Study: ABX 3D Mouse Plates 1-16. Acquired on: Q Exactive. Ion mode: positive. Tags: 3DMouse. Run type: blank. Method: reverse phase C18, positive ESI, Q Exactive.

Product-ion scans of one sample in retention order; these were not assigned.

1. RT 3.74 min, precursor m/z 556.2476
77.9092|65; 288.7267|75; 537.2388|296; 556.2469|999

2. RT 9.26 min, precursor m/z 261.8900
54.9162|578; 58.0656|999; 59.9274|714; 88.0007|725; 109.0145|760

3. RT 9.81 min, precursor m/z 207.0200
115.9642|999; 116.9724|35; 133.9747|342; 148.0873|30; 165.1138|75; 165.9905|37; 166.0979|64; 184.0019|111

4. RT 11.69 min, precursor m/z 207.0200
115.9644|999; 116.9721|91; 124.0870|34; 133.9749|324; 148.0871|41; 165.1142|108; 165.9911|37; 166.0982|84;
184.0022|45
